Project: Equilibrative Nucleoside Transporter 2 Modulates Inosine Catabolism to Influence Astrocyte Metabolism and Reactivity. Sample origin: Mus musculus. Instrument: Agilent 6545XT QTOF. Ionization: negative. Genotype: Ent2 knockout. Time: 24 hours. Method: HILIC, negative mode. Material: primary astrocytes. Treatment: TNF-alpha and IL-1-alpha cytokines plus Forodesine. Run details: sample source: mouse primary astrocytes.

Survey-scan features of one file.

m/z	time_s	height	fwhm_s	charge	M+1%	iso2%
100.9	8	5.8e3	5	-	-	-
98.9	9	2.2e4	4	-	-	-
83.0	9	1.1e3	5	-	-	-
85.0	9	4.2e2	2	-	-	-
99.0	22	3.7e2	5	-	-	-
80.9	45	3.7e2	5	-	-	-
73.0	46	3.9e2	17	-	-	-
695.3	48	6.5e2	2	-	-	-
293.2	49	1.1e3	4	-	-	-
220.9	49	5.3e3	1	-	-	-
222.9	49	3.1e3	2	-	-	-
417.3	49	2.5e3	2	-	-	-
434.3	49	8.0e2	2	-	-	-
389.3	50	2.9e4	2	1	13	-
59.0	50	1.8e4	2	-	-	-
374.2	50	1.2e3	2	-	-	-
265.1	50	1.7e3	3	-	-	-
473.2	51	6.2e2	2	-	-	-
215.9	53	4.3e3	5	-	-	-
451.9	53	1.1e3	4	-	-	-
217.9	53	2.7e3	5	-	-	-
198.9	53	1.9e3	5	-	-	-
449.9	53	7.7e2	4	-	-	-
453.9	53	5.1e2	2	-	-	-
219.9	53	4.2e2	4	-	-	-
283.3	54	8.3e2	2	-	-	-
255.2	55	3.9e3	2	-	-	-
322.8	55	1.2e3	20	-	-	-
201.0	58	1.0e3	5	-	-	-
217.0	58	6.7e2	6	-	-	-
173.0	58	5.4e2	7	-	-	-
157.0	59	5.7e2	9	-	-	-
119.0	60	5.9e2	14	-	-	-
338.8	62	5.5e2	18	-	-	-
336.8	64	5.5e2	14	-	-	-
69.0	65	4.0e2	7	-	-	-
320.8	66	1.3e3	11	-	-	-
324.8	66	5.4e2	10	-	-	-
198.9	71	1.3e3	5	-	-	-
217.9	72	1.9e3	4	-	-	-
200.9	72	6.7e2	5	-	-	-
220.9	72	1.6e4	6	-	-	-
222.9	72	9.1e3	6	-	-	-
215.9	72	2.4e3	5	-	-	-
85.0	73	4.6e4	6	-	-	-
236.9	73	3.6e3	6	-	-	-
83.0	74	1.9e5	6	-	-	-
238.9	74	2.2e3	6	-	-	-
224.9	74	1.2e3	6	-	-	-
124.0	74	4.5e2	3	-	-	-
69.0	74	4.2e2	7	-	-	-
98.9	74	3.0e6	7	1	0	30
103.0	74	3.1e3	7	-	-	-
201.0	74	9.5e2	6	-	-	-
67.0	75	8.6e3	6	-	-	-
69.0	75	3.2e3	6	-	-	-
114.0	75	2.3e3	5	-	-	-
217.0	75	3.9e2	4	-	-	-
77.0	75	2.5e3	6	-	-	-
249.0	75	2.4e3	12	-	-	-
95.0	75	4.6e2	5	-	-	-
62.0	76	5.1e3	4	-	-	-
239.0	76	1.9e3	4	-	-	-
255.2	76	1.8e3	4	-	-	-
283.3	76	6.0e2	4	-	-	-
59.0	76	1.6e3	4	-	-	-
141.0	76	1.4e3	5	-	-	-
183.9	76	7.4e2	4	-	-	-
227.1	76	4.6e2	3	-	-	-
229.0	77	3.1e3	2	-	-	-
344.0	77	1.9e3	2	-	-	-
199.2	77	1.6e3	2	-	-	-
75.0	77	4.6e4	2	-	-	-
143.1	77	2.8e4	2	-	-	-
500.3	78	5.7e3	2	1	20	-
83.0	78	2.9e3	2	-	-	-
77.0	78	1.7e3	2	-	-	-
316.9	79	2.9e3	4	-	-	-
318.9	79	2.0e3	4	-	-	-
242.2	82	5.0e2	2	-	-	-
220.9	83	1.9e3	7	-	-	-
222.9	83	9.9e2	8	-	-	-
229.0	87	7.9e2	7	-	-	-
119.0	87	6.5e2	37	-	-	-
80.9	88	1.0e3	7	-	-	-
344.0	89	9.0e2	6	-	-	-
78.9	90	9.7e2	9	-	-	-
80.0	90	9.4e2	8	-	-	-
130.0	90	7.8e2	10	-	-	-
261.0	90	4.3e2	7	-	-	-
148.0	90	5.7e2	6	-	-	-
239.0	91	2.6e4	6	1	4	5
124.0	91	3.7e3	8	-	-	-
208.0	91	6.8e2	9	-	-	-
141.0	99	1.2e3	15	-	-	-
134.0	102	3.2e3	10	-	-	-
165.0	104	3.8e2	25	-	-	-
201.0	106	4.6e2	33	-	-	-
112.1	106	4.9e2	9	-	-	-
121.0	107	1.3e3	32	-	-	-
77.0	107	5.0e2	33	-	-	-
135.0	108	1.2e3	3	-	-	-
198.0	111	4.0e3	4	1	11	-
92.9	111	2.3e3	3	-	-	-
135.0	111	2.3e3	2	-	-	-
166.0	111	1.1e3	2	-	-	-
94.9	111	1.1e3	3	-	-	-
257.9	111	6.9e2	4	-	-	-
237.0	111	6.1e2	2	-	-	-
146.0	111	5.3e2	5	-	-	-
103.0	111	3.8e2	9	-	-	-
258.9	111	3.2e3	2	-	-	-
200.0	111	1.3e3	6	-	-	-
88.0	111	5.5e2	3	-	-	-
70.9	112	5.0e2	3	-	-	-
199.0	112	1.4e3	3	-	-	-
234.0	112	4.3e2	2	-	-	-
181.0	112	4.0e2	6	-	-	-
97.0	113	1.6e3	12	-	-	-
99.0	115	5.5e2	8	-	-	-
53.0	117	3.9e2	6	-	-	-
199.0	123	8.0e2	5	-	-	-
258.9	125	3.3e3	5	1	15	9
257.9	125	9.4e2	4	-	-	-
203.0	125	7.3e2	2	-	-	-
97.0	125	6.9e2	2	-	-	-
217.1	125	3.6e2	3	-	-	-
92.9	125	1.7e3	10	-	-	-
146.0	125	1.0e3	5	-	-	-
232.9	125	5.9e2	4	-	-	-
130.9	125	5.2e2	2	-	-	-
128.9	125	3.8e2	2	-	-	-
83.0	126	1.2e4	11	-	-	-
85.0	126	3.5e3	10	-	-	-
94.9	126	1.0e3	7	-	-	-
67.0	126	6.2e2	36	-	-	-
98.9	126	2.0e5	35	1	0	23
649.4	127	5.6e2	9	-	-	-
118.0	127	6.6e2	7	-	-	-
175.1	128	6.4e2	6	-	-	-
157.0	128	1.3e3	7	-	-	-
100.0	128	6.5e2	6	-	-	-
613.4	129	4.5e2	6	-	-	-
673.4	130	7.0e2	8	1	41	-
219.0	130	6.5e2	7	-	-	-
146.0	130	5.6e2	19	-	-	-
267.1	131	2.4e3	14	-	-	-
164.1	131	5.3e2	7	-	-	-
187.0	132	6.1e2	3	-	-	-
89.0	134	1.1e3	6	-	-	-
135.0	134	4.4e2	5	-	-	-
135.0	137	4.2e2	8	-	-	-
260.1	140	4.5e3	5	1	10	-
216.1	140	2.0e3	5	-	-	-
159.1	140	1.4e3	5	-	-	-
218.1	141	1.4e3	6	-	-	-
329.1	141	4.5e2	4	-	-	-
355.1	142	7.1e2	12	-	-	-
59.0	142	4.1e2	19	-	-	-
167.0	142	6.9e2	5	-	-	-
124.0	142	4.5e2	4	-	-	-
173.0	143	4.9e2	7	-	-	-
154.9	144	3.6e2	5	-	-	-
65.0	144	3.7e2	2	-	-	-
130.1	145	1.5e3	17	-	-	-
141.0	145	3.7e2	7	-	-	-
72.0	146	1.2e3	2	-	-	-
217.0	147	5.0e2	4	-	-	-
214.0	148	5.6e4	5	1	6	22
197.0	148	1.5e3	5	-	-	-
117.0	148	9.2e2	5	-	-	-
306.0	148	4.1e2	5	-	-	-
134.1	149	5.7e2	4	-	-	-
140.0	149	4.2e2	4	-	-	-
199.0	150	4.3e2	10	-	-	-
328.0	151	3.4e3	3	-	-	-
151.0	151	2.4e3	5	-	-	-
148.0	151	5.5e2	2	-	-	-
334.1	151	4.2e2	2	-	-	-
212.0	151	1.3e3	3	-	-	-
219.0	151	6.4e2	3	-	-	-
65.0	152	5.5e2	8	-	-	-
128.0	153	9.1e3	3	1	5	-
237.1	153	5.7e3	3	1	8	-
74.0	153	6.3e2	2	-	-	-
84.0	153	5.8e2	4	-	-	-
121.0	159	4.2e3	36	-	-	-
77.0	160	1.6e3	44	-	-	-
232.0	160	4.1e2	3	-	-	-
165.0	160	1.2e3	21	-	-	-
187.1	161	5.3e2	3	-	-	-
124.0	161	4.6e4	6	-	-	-
249.0	161	1.8e3	8	-	-	-
126.0	161	1.4e3	12	-	-	-
190.0	163	4.4e2	23	-	-	-
271.0	169	1.8e3	14	-	-	-
146.0	169	9.3e2	40	-	-	-
249.0	169	1.5e3	72	-	-	-
95.0	170	6.5e2	52	-	-	-
352.1	172	2.8e3	2	-	-	-
126.0	172	1.5e3	4	-	-	-
59.0	172	6.2e2	10	-	-	-
141.0	173	4.3e2	4	-	-	-
180.1	175	5.7e2	14	-	-	-
173.0	176	3.7e2	9	-	-	-
85.0	176	3.7e2	5	-	-	-
116.1	176	5.7e2	9	-	-	-
124.0	177	4.9e4	6	-	-	-
237.1	180	1.2e3	4	-	-	-
124.0	181	1.1e5	4	1	2	3
128.0	181	3.0e3	5	-	-	-
80.0	183	4.6e4	5	1	1	4
249.0	183	3.1e3	4	-	-	-
271.0	184	1.7e3	12	-	-	-
146.0	184	4.3e2	4	-	-	-
173.0	186	4.6e2	12	-	-	-
217.0	187	1.8e3	15	-	-	-
67.0	188	4.4e2	12	-	-	-
181.1	189	1.1e3	7	-	-	-
201.0	190	1.4e3	26	-	-	-
187.1	191	6.0e2	4	-	-	-
173.0	192	1.0e3	9	-	-	-
154.9	193	7.3e2	10	-	-	-
77.0	194	1.9e3	14	-	-	-
135.0	195	7.8e2	10	-	-	-
114.1	197	1.1e3	13	-	-	-
119.0	198	3.3e3	2	-	-	-
141.0	198	2.5e3	5	-	-	-
392.9	198	2.1e3	3	-	-	-
294.9	198	1.2e3	3	-	-	-
115.0	198	1.1e3	5	-	-	-
394.9	198	4.8e2	4	-	-	-
644.8	198	4.0e2	3	-	-	-
490.9	199	1.3e3	5	-	-	-
588.8	199	3.1e3	7	-	-	-
310.9	199	2.4e3	8	-	-	-
688.8	199	1.9e3	14	-	-	-
312.9	199	5.2e2	5	-	-	-
742.8	199	4.1e2	3	-	-	-
840.7	199	3.9e2	4	-	-	-
408.9	200	3.7e3	8	-	-	-
506.9	200	3.0e3	7	1	9	-
604.9	200	1.8e3	11	-	-	-
508.9	200	9.5e2	9	-	-	-
686.8	200	4.2e3	11	1	14	-
410.9	200	7.7e2	9	-	-	-
842.8	201	5.2e3	2	-	-	-
784.8	201	3.5e3	16	1	15	-
982.7	201	2.1e3	16	-	-	-
884.8	201	1.6e3	20	1	18	24
590.8	201	1.0e3	7	-	-	-
606.9	201	8.9e2	10	-	-	-
883.8	201	5.4e2	16	-	-	-
786.8	201	1.8e3	14	1	17	-
980.7	202	2.6e3	20	1	24	-
1178.7	202	6.5e2	19	-	-	-
159.0	202	1.5e4	5	-	-	-
882.8	202	2.5e3	20	-	-	-
1080.7	202	1.0e3	15	1	26	-
984.7	202	7.1e2	15	-	-	-
983.7	202	4.6e2	15	-	-	-
1078.7	203	1.1e3	20	1	32	-
1276.7	203	4.3e2	19	-	-	-
1176.7	205	5.7e2	20	-	-	-
1274.7	205	4.6e2	15	-	-	-
59.0	206	1.7e5	32	1	1	-
646.9	206	4.7e4	22	-	-	-
648.9	206	1.5e4	22	-	-	-
746.8	206	1.2e4	21	-	-	-
1010.8	207	3.7e2	9	-	-	-
744.9	208	3.2e4	20	-	-	-
748.8	208	1.7e3	22	-	-	-
650.9	208	1.6e3	23	-	-	-
647.9	208	3.5e3	24	-	-	-
356.9	208	7.0e2	24	-	-	-
990.8	208	4.7e2	14	-	-	-
454.9	209	1.3e3	23	-	-	-
1089.8	209	3.8e2	12	-	-	-
159.0	209	1.6e4	21	1	4	-
843.8	210	1.9e3	20	-	-	-
61.0	210	5.9e2	30	-	-	-
157.0	211	3.8e5	26	-	-	-
941.8	211	1.1e3	21	-	-	-
552.9	211	1.1e3	25	-	-	-
747.9	212	1.3e3	22	-	-	-
1237.7	212	4.7e2	15	-	-	-
942.8	212	4.3e3	19	1	17	-
1332.7	212	4.0e2	8	-	-	-
842.8	213	1.6e4	20	-	-	-
118.1	213	4.0e2	3	-	-	-
844.8	213	8.0e3	21	1	13	19
745.9	213	2.6e3	22	-	-	-
1088.8	213	4.7e2	16	-	-	-
158.0	214	9.2e3	26	-	-	-
940.8	214	6.9e3	20	-	-	-
1038.8	214	2.8e3	18	-	-	-
453.9	214	1.2e3	25	-	-	-
944.8	214	8.6e2	20	-	-	-
991.8	214	4.2e2	12	-	-	-
1140.8	214	4.0e2	14	-	-	-
352.9	215	1.0e5	24	1	4	-
548.9	215	4.5e4	23	1	7	25
1136.8	215	1.0e3	17	1	65	-
1334.7	215	5.4e2	16	1	56	-
1040.8	215	2.2e3	18	-	-	-
256.0	215	1.2e3	25	-	-	-
1186.7	215	4.3e2	15	1	98	-
355.9	216	8.6e2	23	-	-	-
450.9	216	9.7e4	24	1	5	19
257.0	216	2.5e3	25	-	-	-
1138.8	216	1.0e3	18	-	-	-
1236.7	216	9.4e2	16	-	-	-
1285.7	216	3.8e2	12	-	-	-
255.0	217	2.5e4	25	-	-	-
1234.7	217	7.3e2	17	1	75	-
1041.8	217	5.9e2	21	-	-	-
1039.8	217	1.1e3	19	-	-	-
1139.8	218	4.1e2	16	-	-	-
354.9	219	1.4e4	24	-	-	-
228.0	219	4.0e2	5	-	-	-
108.0	221	4.3e2	5	-	-	-
88.0	221	1.1e3	9	-	-	-
964.8	223	3.8e2	3	-	-	-
926.8	224	9.8e2	5	-	-	-
630.9	224	1.1e4	4	1	8	-
728.9	224	7.3e3	4	1	11	-
826.9	224	4.5e3	4	-	-	-
828.9	224	2.0e3	4	-	-	-
924.8	224	2.0e3	4	-	-	-
1022.8	224	9.2e2	4	-	-	-
1024.8	224	8.2e2	5	-	-	-
670.8	224	4.8e2	3	-	-	-
434.9	225	3.3e4	3	1	5	14
337.0	225	3.0e4	3	1	5	8
239.0	225	1.6e4	3	1	4	6
532.9	225	1.4e4	4	1	7	19
810.9	225	3.5e3	2	-	-	-
908.9	225	1.7e3	1	-	-	-
714.9	225	1.5e3	2	-	-	-
1006.8	225	9.6e2	1	-	-	-
392.9	225	4.9e2	3	-	-	-
419.0	225	3.7e4	2	1	6	8
516.9	225	1.4e4	2	-	-	-
599.0	225	1.1e4	1	-	-	-
614.9	225	9.5e3	2	-	-	-
696.9	225	7.9e3	2	-	-	-
712.9	225	5.6e3	2	-	-	-
616.9	225	2.0e3	1	-	-	-
518.9	225	1.9e3	1	-	-	-
403.0	226	6.3e4	2	1	5	3
321.0	226	4.0e4	2	1	4	4
583.0	226	1.9e4	2	1	7	9
501.0	226	1.8e4	2	1	7	10
681.0	226	1.2e4	2	-	-	-
763.0	226	9.1e3	1	-	-	-
778.9	226	5.1e3	1	-	-	-
966.8	226	4.4e2	3	-	-	-
928.9	226	3.9e2	4	-	-	-
141.0	226	8.2e5	6	1	2	-
485.0	226	3.9e4	3	1	7	4
665.0	226	1.8e4	2	1	9	9
747.0	226	1.5e4	2	1	10	8
829.0	226	7.0e3	4	1	14	13
927.0	226	1.9e3	2	-	-	-
1009.0	226	1.1e3	3	1	34	-
1091.0	226	5.2e2	3	-	-	-
567.0	227	3.5e4	4	1	6	4
911.0	227	2.7e3	3	-	-	-
993.0	227	1.7e3	3	1	28	-
1075.0	227	7.2e2	4	-	-	-
913.0	227	4.4e2	2	-	-	-
223.0	227	8.5e4	5	1	3	-
649.0	227	3.9e4	4	1	8	5
731.0	227	3.1e4	3	1	10	5
1059.0	227	1.2e3	3	1	30	-
1067.0	227	5.1e2	2	-	-	-
1157.0	227	4.5e2	2	-	-	-
387.0	228	2.5e5	4	1	5	1
305.0	228	2.0e5	4	1	4	1
469.0	228	1.3e5	3	1	6	1
551.0	228	7.5e4	3	1	8	-
633.0	228	6.4e4	3	1	9	1
715.0	228	4.0e4	3	1	10	2
813.0	228	1.3e4	3	1	13	6
797.0	228	1.2e4	3	1	12	-
895.0	228	4.8e3	3	1	18	8
879.0	228	3.7e3	2	1	20	-
977.0	228	2.9e3	3	1	22	-
345.0	228	1.7e3	3	-	-	-
961.0	228	1.7e3	2	-	-	-
985.0	228	6.6e2	3	-	-	-
1141.0	228	6.4e2	2	-	-	-
1239.0	228	4.3e2	2	-	-	-
1223.0	228	3.9e2	2	-	-	-
739.0	228	1.1e3	3	-	-	-
1043.0	228	7.9e2	3	-	-	-
821.0	228	7.3e2	2	-	-	-
1001.0	228	7.1e2	3	-	-	-
903.0	228	5.3e2	2	-	-	-
1083.0	228	3.7e2	3	-	-	-
